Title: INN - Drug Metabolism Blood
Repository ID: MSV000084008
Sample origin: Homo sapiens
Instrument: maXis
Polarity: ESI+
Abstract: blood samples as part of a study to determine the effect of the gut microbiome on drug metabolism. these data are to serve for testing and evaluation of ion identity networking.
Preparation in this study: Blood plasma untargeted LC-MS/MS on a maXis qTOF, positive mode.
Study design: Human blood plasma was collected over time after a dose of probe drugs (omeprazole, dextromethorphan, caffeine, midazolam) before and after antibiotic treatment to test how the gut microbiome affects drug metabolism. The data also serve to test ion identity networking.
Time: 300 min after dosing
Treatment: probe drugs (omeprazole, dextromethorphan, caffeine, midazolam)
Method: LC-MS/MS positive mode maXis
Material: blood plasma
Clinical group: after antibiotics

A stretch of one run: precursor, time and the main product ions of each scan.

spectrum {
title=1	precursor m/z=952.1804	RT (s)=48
Mass | Int. [%]
:-: | :-:
661.081 | 100
315.078 | 43
293.099 | 31
660.079 | 18
663.088 | 12
667.071 | 11
317.079 | 10
711.080 | 7
294.112 | 6
665.079 | 6
733.049 | 6
593.996 | 6
662.071 | 5
666.073 | 5
294.091 | 4
647.083 | 4
705.061 | 3
}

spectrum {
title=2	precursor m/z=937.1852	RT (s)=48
Mass | Int. [%]
:-: | :-:
645.124 | 100
315.077 | 47
353.031 | 43
646.115 | 25
295.091 | 15
647.107 | 15
316.081 | 13
349.019 | 12
355.030 | 12
352.001 | 11
359.045 | 10
317.087 | 9
695.081 | 9
354.029 | 9
641.105 | 8
650.332 | 8
684.059 | 8
706.050 | 8
677.017 | 8
667.102 | 7
317.209 | 6
682.058 | 6
348.997 | 6
648.080 | 6
371.039 | 6
780.991 | 6
}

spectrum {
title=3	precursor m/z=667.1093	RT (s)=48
Mass | Int. [%]
:-: | :-:
622.038 | 100
623.032 | 32
375.009 | 17
315.079 | 14
647.098 | 12
479.892 | 11
335.019 | 10
607.957 | 8
540.006 | 8
316.078 | 6
665.086 | 6
375.189 | 6
517.730 | 6
648.075 | 5
}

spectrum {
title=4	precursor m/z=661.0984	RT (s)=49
Mass | Int. [%]
:-: | :-:
315.082 | 100
257.079 | 15
316.078 | 14
540.879 | 11
546.053 | 11
470.028 | 9
546.089 | 9
293.104 | 8
405.016 | 8
137.996 | 7
529.036 | 6
456.026 | 5
394.045 | 5
622.023 | 5
243.992 | 4
}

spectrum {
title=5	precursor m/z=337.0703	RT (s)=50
Mass | Int. [%]
:-: | :-:
317.059 | 100
191.011 | 51
221.075 | 46
233.055 | 44
287.048 | 42
265.027 | 40
289.064 | 40
229.059 | 37
293.021 | 31
293.067 | 30
274.082 | 28
185.091 | 25
261.048 | 20
}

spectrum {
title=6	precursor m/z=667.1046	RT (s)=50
Mass | Int. [%]
:-: | :-:
622.027 | 100
375.012 | 26
647.099 | 20
667.096 | 14
315.084 | 13
621.976 | 11
623.045 | 9
624.041 | 9
420.020 | 7
524.085 | 6
539.999 | 6
374.972 | 6
423.741 | 6
626.676 | 5
664.096 | 4
573.994 | 3
}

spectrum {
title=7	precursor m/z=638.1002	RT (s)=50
Mass | Int. [%]
:-: | :-:
293.099 | 100
160.062 | 13
219.029 | 8
454.970 | 7
506.946 | 7
346.015 | 6
388.135 | 5
}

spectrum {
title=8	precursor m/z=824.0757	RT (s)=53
Mass | Int. [%]
:-: | :-:
644.018 | 100
315.084 | 52
203.054 | 20
552.031 | 11
257.072 | 10
415.894 | 10
645.010 | 9
645.988 | 8
743.010 | 6
541.972 | 5
642.096 | 5
}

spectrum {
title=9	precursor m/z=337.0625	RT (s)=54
Mass | Int. [%]
:-: | :-:
337.063 | 100
204.026 | 15
215.048 | 11
187.024 | 10
225.076 | 10
289.071 | 10
231.054 | 10
317.051 | 6
}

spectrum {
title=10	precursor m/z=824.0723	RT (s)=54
Mass | Int. [%]
:-: | :-:
644.016 | 100
203.053 | 45
315.084 | 29
645.018 | 22
204.055 | 19
760.021 | 14
623.039 | 12
601.933 | 12
653.147 | 11
235.099 | 10
716.934 | 10
739.000 | 9
593.932 | 9
646.010 | 9
677.018 | 8
464.966 | 8
634.974 | 6
}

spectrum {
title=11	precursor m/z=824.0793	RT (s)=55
Mass | Int. [%]
:-: | :-:
644.016 | 100
203.055 | 48
315.077 | 30
645.017 | 30
695.522 | 7
726.037 | 7
794.785 | 7
294.103 | 6
293.105 | 6
646.018 | 6
748.025 | 5
730.934 | 5
622.026 | 5
571.023 | 5
662.965 | 5
396.993 | 5
651.856 | 4
695.966 | 4
727.026 | 4
644.869 | 3
}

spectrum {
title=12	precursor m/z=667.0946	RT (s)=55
Mass | Int. [%]
:-: | :-:
622.027 | 100
667.104 | 23
623.019 | 22
375.006 | 15
540.009 | 9
647.101 | 8
315.075 | 8
257.074 | 7
349.054 | 7
376.001 | 6
484.880 | 5
607.983 | 5
164.963 | 5
493.521 | 4
393.962 | 4
427.998 | 4
502.993 | 4
558.010 | 3
530.991 | 3
}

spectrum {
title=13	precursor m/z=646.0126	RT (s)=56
Mass | Int. [%]
:-: | :-:
644.010 | 100
353.029 | 62
359.046 | 19
315.074 | 13
375.013 | 9
643.943 | 8
644.278 | 7
307.929 | 7
310.033 | 7
371.022 | 6
466.988 | 6
164.887 | 5
314.221 | 4
}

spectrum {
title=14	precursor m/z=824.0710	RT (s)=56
Mass | Int. [%]
:-: | :-:
644.016 | 100
203.055 | 56
645.010 | 18
353.043 | 12
315.086 | 10
228.994 | 9
204.094 | 8
644.080 | 8
644.939 | 8
721.030 | 8
205.051 | 8
625.140 | 8
562.928 | 7
717.989 | 7
203.022 | 7
707.956 | 6
199.021 | 5
728.855 | 5
662.022 | 4
217.059 | 4
748.009 | 4
}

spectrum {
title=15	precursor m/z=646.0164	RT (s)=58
Mass | Int. [%]
:-: | :-:
644.011 | 100
353.029 | 22
646.018 | 12
371.045 | 12
643.527 | 11
501.003 | 10
481.917 | 9
577.029 | 9
440.987 | 8
453.935 | 8
354.030 | 8
359.043 | 8
318.955 | 7
536.893 | 7
}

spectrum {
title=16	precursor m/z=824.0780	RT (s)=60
Mass | Int. [%]
:-: | :-:
644.016 | 100
203.054 | 38
645.004 | 19
135.003 | 10
315.079 | 10
727.037 | 10
181.071 | 8
661.934 | 8
203.026 | 7
422.993 | 7
629.676 | 7
205.071 | 7
705.072 | 6
400.968 | 6
717.014 | 6
808.937 | 5
638.358 | 5
349.050 | 5
582.013 | 4
720.905 | 4
646.011 | 4
647.160 | 4
662.029 | 4
}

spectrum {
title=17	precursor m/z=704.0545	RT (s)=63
Mass | Int. [%]
:-: | :-:
644.007 | 100
173.047 | 12
404.951 | 10
488.490 | 9
570.877 | 9
412.959 | 7
455.976 | 7
434.049 | 7
453.954 | 7
526.525 | 6
559.837 | 5
315.079 | 5
540.955 | 4
635.081 | 4
}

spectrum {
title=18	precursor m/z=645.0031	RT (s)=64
Mass | Int. [%]
:-: | :-:
645.011 | 100
353.020 | 60
203.086 | 35
461.405 | 34
537.430 | 33
617.461 | 33
532.064 | 31
495.412 | 30
555.988 | 28
600.992 | 28
301.038 | 27
632.037 | 26
636.330 | 23
}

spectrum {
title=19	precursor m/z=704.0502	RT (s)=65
Mass | Int. [%]
:-: | :-:
644.013 | 100
645.017 | 13
316.094 | 12
525.053 | 11
600.470 | 8
371.029 | 8
315.065 | 8
477.955 | 8
609.881 | 8
656.952 | 8
643.872 | 7
374.729 | 6
573.018 | 6
427.991 | 6
669.074 | 5
287.058 | 4
704.051 | 4
515.006 | 4
}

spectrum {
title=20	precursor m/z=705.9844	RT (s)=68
Mass | Int. [%]
:-: | :-:
644.007 | 100
645.011 | 15
158.961 | 13
703.995 | 11
88.112 | 9
392.906 | 8
526.940 | 8
476.032 | 7
337.052 | 7
412.954 | 7
416.856 | 7
416.965 | 7
622.824 | 7
646.990 | 7
359.035 | 6
539.044 | 6
670.975 | 6
404.919 | 6
705.993 | 6
461.796 | 5
}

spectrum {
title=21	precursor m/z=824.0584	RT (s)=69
Mass | Int. [%]
:-: | :-:
644.010 | 100
203.052 | 62
204.059 | 10
645.007 | 10
727.039 | 7
568.466 | 6
646.023 | 6
132.987 | 6
343.022 | 5
556.504 | 5
485.915 | 5
642.929 | 5
354.031 | 5
643.921 | 4
635.891 | 4
622.012 | 4
632.833 | 4
742.964 | 4
578.957 | 3
615.762 | 3
622.978 | 3
762.799 | 3
646.997 | 3
749.941 | 3
782.888 | 3
606.977 | 3
816.509 | 3
671.869 | 3
}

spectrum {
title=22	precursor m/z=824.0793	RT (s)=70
Mass | Int. [%]
:-: | :-:
644.010 | 100
203.052 | 71
645.016 | 20
777.460 | 11
202.028 | 9
643.935 | 8
241.121 | 7
713.910 | 7
473.052 | 7
585.842 | 7
664.820 | 6
478.786 | 6
681.029 | 6
548.947 | 6
643.720 | 6
335.677 | 5
646.958 | 5
654.039 | 5
796.842 | 5
646.033 | 5
761.764 | 5
204.057 | 4
705.978 | 4
329.671 | 4
643.802 | 4
643.547 | 4
646.534 | 4
645.118 | 4
}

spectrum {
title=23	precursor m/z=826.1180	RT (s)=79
Mass | Int. [%]
:-: | :-:
644.010 | 100
622.028 | 47
203.052 | 27
205.103 | 22
188.071 | 16
645.026 | 12
623.033 | 9
475.990 | 7
757.017 | 7
494.001 | 6
735.008 | 4
489.448 | 4
725.952 | 4
541.000 | 4
557.685 | 4
643.942 | 4
646.013 | 4
752.796 | 4
643.860 | 4
203.026 | 3
559.846 | 3
592.974 | 3
620.062 | 3
649.956 | 3
767.086 | 3
516.936 | 3
607.085 | 3
624.050 | 3
}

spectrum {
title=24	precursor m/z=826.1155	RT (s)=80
Mass | Int. [%]
:-: | :-:
622.030 | 100
644.004 | 57
205.101 | 49
203.052 | 20
623.083 | 12
645.032 | 10
623.026 | 9
188.069 | 9
736.884 | 9
646.964 | 9
146.067 | 8
639.496 | 8
597.867 | 7
643.937 | 7
203.023 | 7
245.940 | 7
495.099 | 7
700.900 | 7
391.009 | 6
620.970 | 6
622.973 | 6
531.002 | 6
810.949 | 6
540.056 | 6
204.058 | 5
249.061 | 5
189.076 | 5
289.950 | 5
}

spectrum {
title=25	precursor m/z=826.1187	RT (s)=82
Mass | Int. [%]
:-: | :-:
622.029 | 100
644.012 | 56
203.054 | 36
188.073 | 31
205.100 | 25
645.017 | 17
623.029 | 13
622.667 | 11
670.761 | 10
465.941 | 7
622.120 | 7
311.941 | 6
619.957 | 6
646.005 | 6
712.956 | 6
249.058 | 6
496.067 | 6
496.000 | 5
537.093 | 5
689.985 | 5
270.840 | 5
509.904 | 5
625.464 | 5
565.038 | 5
576.897 | 5
722.547 | 5
678.041 | 4
585.110 | 4
}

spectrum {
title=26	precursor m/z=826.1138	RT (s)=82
Mass | Int. [%]
:-: | :-:
622.031 | 100
644.010 | 81
203.052 | 63
205.097 | 37
188.073 | 32
645.014 | 10
249.060 | 10
205.061 | 8
643.931 | 7
623.039 | 6
665.051 | 6
672.069 | 5
209.083 | 5
351.966 | 5
733.021 | 5
771.001 | 5
274.936 | 5
624.043 | 5
736.296 | 4
728.070 | 4
582.026 | 4
533.085 | 3
554.854 | 3
525.117 | 3
702.095 | 3
205.039 | 3
539.985 | 3
532.942 | 2
}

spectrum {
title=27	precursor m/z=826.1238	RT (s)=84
Mass | Int. [%]
:-: | :-:
622.032 | 100
644.009 | 59
203.054 | 41
188.069 | 24
623.028 | 21
645.009 | 16
205.103 | 15
204.060 | 10
189.072 | 8
208.102 | 7
361.030 | 6
476.135 | 6
587.151 | 5
621.921 | 5
146.057 | 5
672.962 | 5
249.069 | 5
390.026 | 5
733.066 | 5
493.998 | 4
431.177 | 4
600.921 | 4
622.784 | 4
721.594 | 4
643.926 | 4
709.953 | 4
175.036 | 3
540.006 | 3
}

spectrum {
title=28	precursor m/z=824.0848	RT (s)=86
Mass | Int. [%]
:-: | :-:
203.054 | 100
644.007 | 84
622.031 | 40
645.019 | 14
205.101 | 12
623.016 | 11
455.874 | 11
662.742 | 11
314.898 | 9
618.940 | 7
188.073 | 7
754.844 | 6
204.061 | 6
510.879 | 6
259.958 | 6
612.869 | 6
665.963 | 6
737.980 | 6
146.062 | 5
303.014 | 5
476.982 | 5
331.960 | 4
617.038 | 4
729.978 | 4
630.644 | 4
657.891 | 4
578.695 | 4
}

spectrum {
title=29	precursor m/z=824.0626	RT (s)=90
Mass | Int. [%]
:-: | :-:
644.013 | 100
203.053 | 35
645.001 | 23
204.059 | 12
205.102 | 12
188.913 | 10
120.994 | 10
724.949 | 8
172.995 | 7
517.825 | 7
411.936 | 7
771.588 | 7
528.928 | 6
406.992 | 5
643.859 | 5
504.926 | 5
754.732 | 5
519.035 | 5
622.031 | 5
623.043 | 5
724.854 | 4
129.051 | 4
680.329 | 4
715.970 | 4
678.870 | 3
}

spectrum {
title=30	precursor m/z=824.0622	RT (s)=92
Mass | Int. [%]
:-: | :-:
644.008 | 100
203.052 | 26
645.014 | 17
737.966 | 9
490.692 | 8
768.189 | 8
199.060 | 8
330.941 | 7
644.831 | 7
330.878 | 7
820.522 | 6
774.716 | 6
423.018 | 6
775.000 | 5
643.911 | 5
578.866 | 4
638.921 | 4
645.701 | 3
}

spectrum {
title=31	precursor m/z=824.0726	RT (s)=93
Mass | Int. [%]
:-: | :-:
644.006 | 100
203.052 | 77
204.054 | 47
645.009 | 23
778.798 | 12
766.734 | 12
644.089 | 11
129.054 | 10
584.810 | 9
632.827 | 9
700.865 | 9
619.848 | 9
694.609 | 8
735.479 | 8
634.965 | 8
643.948 | 7
738.783 | 7
600.841 | 7
579.992 | 6
622.940 | 5
638.576 | 5
}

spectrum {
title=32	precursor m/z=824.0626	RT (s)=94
Mass | Int. [%]
:-: | :-:
644.014 | 100
203.054 | 63
645.010 | 40
80.947 | 9
526.850 | 7
733.096 | 7
478.943 | 6
549.173 | 6
552.999 | 6
722.865 | 6
583.911 | 6
663.006 | 5
403.998 | 5
490.796 | 5
644.909 | 5
676.328 | 5
582.891 | 5
705.064 | 5
462.847 | 5
602.888 | 5
662.036 | 5
646.020 | 4
640.886 | 4
668.848 | 4
639.855 | 4
540.008 | 3
692.669 | 3
}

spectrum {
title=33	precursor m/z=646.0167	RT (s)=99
Mass | Int. [%]
:-: | :-:
644.010 | 100
308.991 | 7
497.707 | 5
316.960 | 5
542.852 | 5
643.752 | 4
444.966 | 4
449.845 | 4
575.857 | 4
603.311 | 4
452.879 | 3
}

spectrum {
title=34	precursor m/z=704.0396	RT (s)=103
Mass | Int. [%]
:-: | :-:
644.010 | 100
645.013 | 11
580.887 | 5
686.954 | 4
289.728 | 4
242.972 | 3
270.980 | 3
685.954 | 3
545.910 | 3
436.832 | 2
561.887 | 2
686.031 | 2
}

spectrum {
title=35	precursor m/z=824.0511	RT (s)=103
Mass | Int. [%]
:-: | :-:
644.015 | 100
203.053 | 17
412.950 | 11
204.065 | 10
132.988 | 9
614.939 | 9
645.000 | 8
678.354 | 8
642.779 | 7
630.265 | 7
639.809 | 7
424.898 | 7
691.314 | 7
711.154 | 7
759.744 | 7
199.059 | 6
546.001 | 6
607.842 | 6
705.980 | 6
557.771 | 6
594.284 | 5
605.901 | 5
730.401 | 5
513.471 | 5
622.029 | 5
646.025 | 5
}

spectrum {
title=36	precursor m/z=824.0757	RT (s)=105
Mass | Int. [%]
:-: | :-:
644.016 | 100
203.055 | 18
645.021 | 14
140.068 | 8
423.972 | 7
558.819 | 7
623.392 | 7
493.920 | 6
625.927 | 6
661.367 | 6
135.003 | 6
616.770 | 6
204.062 | 6
646.495 | 6
684.885 | 5
720.970 | 5
389.996 | 5
712.932 | 5
582.781 | 5
678.864 | 5
739.807 | 5
643.769 | 5
659.830 | 5
323.888 | 4
363.287 | 4
455.746 | 4
723.958 | 4
354.999 | 3
}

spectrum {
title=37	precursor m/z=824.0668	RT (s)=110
Mass | Int. [%]
:-: | :-:
644.009 | 100
203.053 | 88
645.026 | 27
529.321 | 12
644.949 | 11
648.373 | 11
685.901 | 11
643.957 | 10
767.096 | 9
386.983 | 9
721.674 | 9
204.060 | 8
747.007 | 8
270.996 | 8
723.798 | 8
648.692 | 8
784.847 | 8
604.001 | 7
692.005 | 6
642.065 | 6
643.901 | 6
705.923 | 6
644.849 | 5
646.707 | 5
735.877 | 5
643.768 | 5
}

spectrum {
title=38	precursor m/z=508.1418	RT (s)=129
Mass | Int. [%]
:-: | :-:
198.057 | 100
151.094 | 23
150.092 | 19
332.133 | 17
385.982 | 13
136.077 | 11
203.059 | 11
413.869 | 11
335.011 | 10
165.009 | 10
222.863 | 9
326.036 | 9
432.924 | 9
434.824 | 9
434.021 | 8
326.952 | 6
239.158 | 6
485.972 | 5
}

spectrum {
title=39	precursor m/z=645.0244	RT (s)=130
Mass | Int. [%]
:-: | :-:
641.968 | 100
629.000 | 92
452.948 | 90
502.797 | 84
424.455 | 76
226.873 | 74
282.943 | 69
316.087 | 61
527.038 | 45
378.848 | 43
}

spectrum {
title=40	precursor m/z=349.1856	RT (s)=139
Mass | Int. [%]
:-: | :-:
349.181 | 100
160.066 | 11
310.908 | 10
332.068 | 9
165.023 | 8
192.915 | 8
136.062 | 7
303.142 | 5
}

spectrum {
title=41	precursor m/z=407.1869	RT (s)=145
Mass | Int. [%]
:-: | :-:
407.188 | 100
82.955 | 12
251.121 | 9
359.263 | 9
401.863 | 9
150.090 | 9
281.811 | 8
243.893 | 7
319.781 | 7
330.879 | 6
356.908 | 6
241.081 | 5
}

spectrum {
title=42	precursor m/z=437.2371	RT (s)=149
Mass | Int. [%]
:-: | :-:
437.233 | 100
235.152 | 20
348.416 | 10
145.060 | 10
225.113 | 10
270.087 | 9
369.011 | 9
365.361 | 8
414.793 | 8
168.065 | 8
394.758 | 7
395.865 | 7
263.069 | 5
374.993 | 5
386.811 | 5
271.054 | 4
}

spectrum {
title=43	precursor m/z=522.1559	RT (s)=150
Mass | Int. [%]
:-: | :-:
522.152 | 100
346.128 | 37
420.183 | 19
520.155 | 16
374.086 | 15
347.133 | 14
461.067 | 12
298.064 | 11
428.867 | 11
121.969 | 11
309.836 | 11
231.088 | 10
465.011 | 10
493.941 | 10
107.966 | 10
317.098 | 10
363.081 | 10
458.015 | 10
403.815 | 9
350.915 | 8
328.114 | 8
375.029 | 8
479.098 | 8
166.033 | 8
299.814 | 8
411.834 | 8
455.778 | 8
459.934 | 8
}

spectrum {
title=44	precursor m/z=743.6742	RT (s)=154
Mass | Int. [%]
:-: | :-:
743.680 | 100
680.351 | 22
648.555 | 18
382.178 | 17
640.211 | 15
623.914 | 15
732.010 | 15
484.283 | 14
439.958 | 14
654.950 | 14
439.195 | 13
599.605 | 13
699.099 | 13
739.229 | 13
326.101 | 13
735.859 | 12
408.149 | 12
570.254 | 12
587.600 | 12
731.630 | 11
368.660 | 11
687.328 | 11
732.661 | 11
737.665 | 11
738.378 | 11
675.995 | 11
682.649 | 11
703.877 | 11
}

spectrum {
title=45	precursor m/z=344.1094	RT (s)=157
Mass | Int. [%]
:-: | :-:
344.111 | 100
198.057 | 23
166.088 | 16
313.138 | 11
265.294 | 10
312.861 | 10
202.108 | 9
328.097 | 9
308.018 | 9
131.966 | 8
176.094 | 8
221.005 | 8
248.902 | 8
299.348 | 8
299.143 | 7
176.925 | 7
247.997 | 7
262.890 | 7
265.987 | 7
311.079 | 7
81.069 | 7
308.057 | 7
256.975 | 6
161.074 | 6
112.955 | 6
217.957 | 5
294.838 | 5
300.888 | 5
}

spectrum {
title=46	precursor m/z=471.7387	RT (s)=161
Mass | Int. [%]
:-: | :-:
86.097 | 100
451.812 | 81
380.749 | 65
314.941 | 64
210.152 | 57
316.939 | 53
374.652 | 50
358.984 | 49
141.065 | 46
357.796 | 46
258.168 | 45
442.798 | 43
427.799 | 41
209.024 | 39
220.207 | 39
278.134 | 38
343.909 | 38
397.194 | 38
132.100 | 35
301.817 | 35
377.900 | 35
441.653 | 35
202.988 | 34
430.114 | 32
437.763 | 32
295.053 | 31
346.106 | 31
405.261 | 28
}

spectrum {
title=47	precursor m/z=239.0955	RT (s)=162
Mass | Int. [%]
:-: | :-:
239.093 | 100
193.087 | 84
179.072 | 75
194.091 | 40
165.055 | 30
180.076 | 21
221.080 | 14
211.924 | 14
151.036 | 10
177.986 | 10
123.044 | 10
133.063 | 9
157.894 | 9
183.911 | 9
203.915 | 8
129.071 | 8
174.904 | 5
}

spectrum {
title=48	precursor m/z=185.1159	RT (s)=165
Mass | Int. [%]
:-: | :-:
163.943 | 100
185.119 | 50
161.971 | 45
114.954 | 34
181.951 | 32
128.950 | 26
105.934 | 23
136.950 | 22
143.959 | 22
142.965 | 21
117.985 | 21
163.118 | 17
146.971 | 13
179.987 | 13
159.966 | 12
91.938 | 11
113.953 | 11
112.951 | 10
84.943 | 10
117.956 | 10
116.972 | 9
145.930 | 9
179.951 | 8
132.966 | 8
105.919 | 5
}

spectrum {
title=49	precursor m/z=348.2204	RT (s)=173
Mass | Int. [%]
:-: | :-:
348.217 | 100
82.889 | 11
198.057 | 9
209.754 | 9
208.980 | 9
346.019 | 9
234.082 | 9
330.124 | 9
244.985 | 8
304.022 | 8
330.204 | 8
188.878 | 8
118.064 | 7
276.070 | 7
306.246 | 6
237.971 | 6
281.000 | 6
332.223 | 6
281.875 | 6
160.080 | 5
315.204 | 5
194.944 | 5
300.896 | 5
302.028 | 5
246.153 | 5
285.075 | 5
231.024 | 4
302.077 | 4
}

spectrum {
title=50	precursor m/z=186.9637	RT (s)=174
Mass | Int. [%]
:-: | :-:
163.941 | 100
181.953 | 77
128.952 | 60
145.931 | 58
117.933 | 24
116.950 | 24
114.958 | 18
123.944 | 17
100.937 | 15
118.944 | 15
163.115 | 15
135.942 | 11
105.938 | 11
141.955 | 11
145.957 | 11
144.924 | 10
181.929 | 10
97.948 | 9
145.106 | 8
106.980 | 8
75.018 | 7
128.091 | 7
181.135 | 7
119.974 | 7
146.933 | 7
136.967 | 7
97.968 | 6
146.963 | 6
}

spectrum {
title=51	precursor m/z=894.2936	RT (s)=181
Mass | Int. [%]
:-: | :-:
894.290 | 100
872.179 | 24
877.474 | 20
200.141 | 18
443.273 | 17
891.878 | 17
577.681 | 17
659.032 | 16
747.013 | 16
735.404 | 15
833.177 | 15
498.755 | 14
266.123 | 14
296.125 | 13
706.326 | 12
143.043 | 12
234.165 | 12
711.393 | 12
516.291 | 12
687.069 | 12
696.832 | 12
874.464 | 12
86.094 | 11
745.593 | 11
833.470 | 11
891.085 | 11
452.195 | 11
497.597 | 11
}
